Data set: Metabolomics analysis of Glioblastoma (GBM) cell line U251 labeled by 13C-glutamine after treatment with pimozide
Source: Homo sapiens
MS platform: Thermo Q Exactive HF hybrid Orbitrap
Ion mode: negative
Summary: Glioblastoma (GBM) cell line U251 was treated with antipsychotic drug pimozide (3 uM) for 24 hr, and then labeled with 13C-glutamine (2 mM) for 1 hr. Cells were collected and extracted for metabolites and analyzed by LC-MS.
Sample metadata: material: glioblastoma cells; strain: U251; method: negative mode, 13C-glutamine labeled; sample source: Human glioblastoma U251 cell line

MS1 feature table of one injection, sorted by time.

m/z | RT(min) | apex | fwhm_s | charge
229.980 | 12.22 | 1.7e5 | 35 | -
397.025 | 12.22 | 1.5e5 | 4 | -
148.011 | 12.22 | 2.2e5 | 37 | -
357.994 | 12.22 | 1.6e5 | 5 | -
195.013 | 12.22 | 7.0e5 | 12 | 1
207.049 | 12.23 | 7.5e5 | 5 | 1
224.989 | 12.23 | 6.2e5 | 120 | -
96.976 | 12.23 | 3.1e5 | 23 | -
168.018 | 12.23 | 1.4e5 | 8 | -
297.026 | 12.23 | 7.2e5 | 5 | 1
356.993 | 12.23 | 7.0e5 | 5 | -
193.017 | 12.23 | 5.6e5 | 257 | -
187.043 | 12.23 | 5.4e5 | 79 | 1
267.016 | 12.23 | 5.0e5 | 4 | 1
227.985 | 12.23 | 3.8e5 | 8 | -
279.016 | 12.23 | 3.4e5 | 5 | -
244.995 | 12.23 | 2.6e5 | 8 | -
300.023 | 12.23 | 2.6e5 | 6 | -
197.009 | 12.23 | 1.4e5 | 81 | -
235.044 | 12.23 | 1.1e5 | 5 | -
246.990 | 12.24 | 2.1e5 | 31 | -
302.966 | 12.30 | 5.0e5 | 8 | -
304.962 | 12.30 | 4.3e5 | 30 | -
119.035 | 12.30 | 1.8e5 | 64 | -
170.833 | 12.30 | 1.2e5 | 7 | -
232.924 | 12.30 | 1.1e5 | 8 | -
306.957 | 12.32 | 2.1e5 | 47 | -
210.931 | 12.34 | 7.5e5 | 6 | -
286.911 | 12.34 | 2.1e5 | 6 | -
157.872 | 12.34 | 1.7e5 | 7 | -
288.908 | 12.34 | 1.4e5 | 6 | -
209.934 | 12.34 | 1.3e5 | 6 | -
155.874 | 12.34 | 2.1e5 | 7 | -
301.018 | 12.38 | 2.2e5 | 63 | 1
358.990 | 12.38 | 2.1e5 | 17 | 1
290.903 | 12.38 | 1.3e5 | 8 | -
133.014 | 12.39 | 1.7e5 | 7 | -
191.020 | 12.40 | 2.5e5 | 4 | -
287.984 | 12.40 | 1.6e5 | 6 | 1
260.965 | 12.40 | 3.8e5 | 6 | 1
147.030 | 12.40 | 2.3e5 | 16 | -
397.025 | 12.40 | 1.5e5 | 6 | 1
122.969 | 12.40 | 1.5e5 | 6 | -
161.046 | 12.41 | 1.3e5 | 62 | -
265.147 | 12.45 | 1.4e5 | 6 | -
225.044 | 12.45 | 1.2e5 | 4 | -
259.118 | 12.50 | 1.4e5 | 7 | -
209.004 | 12.50 | 1.2e5 | 139 | -
130.993 | 12.52 | 1.5e5 | 38 | -
176.998 | 12.52 | 1.3e5 | 21 | -
173.006 | 12.53 | 1.1e5 | 27 | -
144.991 | 12.54 | 1.7e5 | 31 | -
172.010 | 12.54 | 1.4e5 | 36 | -
60.016 | 12.55 | 4.4e5 | 53 | -
155.874 | 12.56 | 3.3e5 | 20 | -
248.986 | 12.56 | 2.1e5 | 60 | -
230.976 | 12.56 | 1.7e5 | 61 | -
105.960 | 12.57 | 1.6e5 | 11 | -
248.973 | 12.58 | 3.2e5 | 7 | -
211.041 | 12.58 | 5.9e5 | 42 | -
157.872 | 12.58 | 2.4e5 | 20 | -
170.833 | 12.63 | 1.2e5 | 18 | -
61.017 | 12.64 | 2.3e5 | 39 | -
75.009 | 12.64 | 4.4e5 | 406 | -
339.053 | 12.68 | 2.4e5 | 44 | -
167.038 | 12.72 | 4.9e5 | 6 | 1
131.071 | 12.73 | 2.4e5 | 4 | -
113.003 | 12.74 | 1.6e5 | 31 | -
68.014 | 12.76 | 1.3e5 | 41 | -
135.971 | 12.78 | 1.4e5 | 52 | -
182.989 | 12.80 | 3.6e5 | 53 | -
184.985 | 12.82 | 1.7e5 | 48 | -
204.944 | 12.86 | 1.8e5 | 38 | -
287.984 | 12.86 | 1.3e5 | 32 | -
253.092 | 12.87 | 1.7e5 | 3 | -
203.092 | 12.88 | 1.3e5 | 4 | -
288.064 | 12.88 | 1.3e5 | 3 | 1
215.092 | 12.89 | 2.2e5 | 8 | -
197.808 | 12.90 | 1.9e5 | 31 | -
187.861 | 12.90 | 1.9e5 | 28 | -
189.858 | 12.90 | 1.2e5 | 27 | -
259.816 | 12.90 | 1.1e5 | 29 | -
195.811 | 12.92 | 1.5e5 | 26 | -
255.822 | 12.92 | 3.6e5 | 30 | -
257.819 | 12.92 | 3.4e5 | 30 | -
290.903 | 12.95 | 2.5e5 | 42 | -
236.916 | 12.96 | 1.9e5 | 45 | -
253.074 | 12.99 | 2.7e5 | 4 | -
164.836 | 12.99 | 1.0e6 | 45 | -
315.833 | 12.99 | 1.5e5 | 66 | -
102.976 | 12.99 | 1.8e5 | 43 | -
158.847 | 13.01 | 2.1e5 | 43 | -
166.833 | 13.02 | 1.1e5 | 43 | -
122.970 | 13.02 | 2.4e5 | 56 | -
159.066 | 13.03 | 3.4e5 | 4 | 1
292.900 | 13.03 | 1.4e5 | 46 | -
210.877 | 13.04 | 1.3e5 | 24 | -
223.064 | 13.06 | 2.0e5 | 4 | -
100.968 | 13.08 | 1.8e5 | 83 | -
132.953 | 13.08 | 1.8e5 | 77 | -
233.048 | 13.08 | 1.6e5 | 68 | -
374.221 | 13.08 | 1.4e5 | 3 | 1
178.957 | 13.11 | 1.4e5 | 83 | -
251.059 | 13.14 | 6.4e5 | 5 | 1
187.061 | 13.14 | 5.6e5 | 4 | -
143.071 | 13.14 | 2.4e5 | 5 | 1
131.071 | 13.15 | 2.8e5 | 4 | 1
213.077 | 13.16 | 1.3e5 | 5 | 1
253.075 | 13.22 | 1.2e5 | 4 | 1
259.021 | 13.27 | 1.2e5 | 5 | -
185.082 | 13.28 | 1.3e5 | 5 | -
186.114 | 13.29 | 7.5e5 | 3 | 1
193.054 | 13.33 | 2.6e5 | 4 | -
215.092 | 13.39 | 1.2e5 | 4 | 1
273.098 | 13.42 | 1.4e5 | 7 | -
115.076 | 13.46 | 6.1e5 | 4 | 1
231.931 | 13.50 | 1.7e5 | 83 | -
182.009 | 13.51 | 2.1e5 | 7 | -
189.077 | 13.58 | 7.1e5 | 3 | 1
253.074 | 13.64 | 2.9e5 | 5 | 1
135.045 | 13.64 | 2.3e5 | 4 | 1
202.108 | 13.64 | 1.3e5 | 3 | 1
179.035 | 13.65 | 5.9e5 | 3 | -
116.929 | 13.66 | 3.7e5 | 52 | -
274.111 | 13.70 | 1.6e5 | 3 | -
159.066 | 13.72 | 4.0e5 | 3 | 1
202.108 | 13.78 | 1.4e5 | 3 | 1
183.066 | 13.79 | 5.4e5 | 3 | 1
154.015 | 13.81 | 2.0e5 | 4 | 1
214.072 | 13.85 | 1.5e5 | 8 | 1
171.066 | 13.88 | 2.3e5 | 3 | 1
226.995 | 13.89 | 1.2e5 | 132 | -
251.059 | 13.98 | 1.7e5 | 7 | -
135.045 | 14.06 | 3.1e5 | 4 | 1
403.165 | 14.10 | 1.3e5 | 3 | 1
487.305 | 14.14 | 1.9e5 | 3 | 1
175.098 | 14.20 | 1.2e5 | 4 | 1
253.075 | 14.22 | 1.3e5 | 4 | 1
119.053 | 14.24 | 1.5e5 | 9 | -
173.082 | 14.29 | 7.4e5 | 3 | 1
127.076 | 14.30 | 2.1e5 | 4 | -
239.059 | 14.35 | 2.0e5 | 4 | 1
190.928 | 14.36 | 2.4e5 | 195 | -
202.091 | 14.36 | 1.3e5 | 3 | 1
187.098 | 14.37 | 5.1e5 | 3 | -
217.108 | 14.38 | 1.2e5 | 8 | 1
146.939 | 14.40 | 1.2e5 | 195 | -
145.087 | 14.43 | 2.5e5 | 4 | -
635.342 | 14.44 | 1.8e5 | 3 | 1
236.093 | 14.45 | 1.3e5 | 3 | 1
69.009 | 14.46 | 3.5e5 | 306 | -
91.004 | 14.49 | 1.1e6 | 317 | -
207.066 | 14.60 | 3.1e5 | 3 | 1
256.955 | 14.60 | 1.4e5 | 89 | -
259.001 | 14.70 | 2.6e5 | 178 | -
180.989 | 14.70 | 1.2e5 | 115 | -
178.978 | 14.70 | 3.5e5 | 117 | -
244.985 | 14.70 | 1.7e5 | 100 | 1
200.129 | 14.80 | 3.3e5 | 3 | 1
182.010 | 14.81 | 4.3e5 | 6 | -
211.098 | 14.84 | 1.9e5 | 4 | 1
229.108 | 14.84 | 1.3e5 | 4 | 1
261.134 | 14.88 | 2.1e5 | 3 | 1
235.064 | 14.88 | 2.4e5 | 5 | 1
199.098 | 14.89 | 2.3e5 | 10 | -
353.049 | 14.90 | 4.8e5 | 5 | 1
573.271 | 14.94 | 7.6e5 | 3 | 1
267.090 | 14.96 | 1.2e5 | 5 | -
206.973 | 14.99 | 1.3e5 | 121 | -
181.054 | 15.04 | 3.1e5 | 6 | -
185.082 | 15.04 | 1.4e5 | 4 | 1
189.113 | 15.08 | 1.4e5 | 4 | 1
136.863 | 15.17 | 3.6e5 | 51 | -
132.868 | 15.17 | 9.7e5 | 52 | -
134.865 | 15.18 | 1.0e6 | 45 | -
121.030 | 15.20 | 2.2e5 | 6 | -
197.082 | 15.32 | 1.6e5 | 10 | -
182.046 | 15.36 | 1.2e5 | 4 | 1
159.103 | 15.39 | 1.3e5 | 4 | -
249.032 | 15.40 | 5.7e5 | 8 | 1
173.082 | 15.40 | 1.6e5 | 7 | 1
171.103 | 15.41 | 1.6e5 | 5 | -
209.079 | 15.43 | 1.5e5 | 3 | 1
255.087 | 15.44 | 3.2e5 | 4 | 1
160.842 | 15.45 | 1.2e5 | 14 | -
229.108 | 15.52 | 1.8e5 | 3 | 1
193.051 | 15.54 | 2.2e5 | 5 | -
171.103 | 15.58 | 3.4e5 | 5 | 1
137.024 | 15.58 | 1.2e6 | 4 | 1
256.155 | 15.61 | 3.0e5 | 3 | -
145.087 | 15.62 | 9.9e5 | 3 | 1
227.092 | 15.63 | 8.6e5 | 3 | 1
221.082 | 15.66 | 1.9e5 | 3 | 1
173.082 | 15.69 | 4.7e5 | 3 | 1
185.082 | 15.70 | 4.7e5 | 3 | 1
138.020 | 15.73 | 4.7e5 | 17 | 1
231.124 | 15.73 | 2.3e5 | 3 | 1
192.989 | 15.75 | 1.6e5 | 77 | -
193.051 | 15.77 | 1.9e5 | 3 | -
213.056 | 15.77 | 3.2e5 | 3 | 1
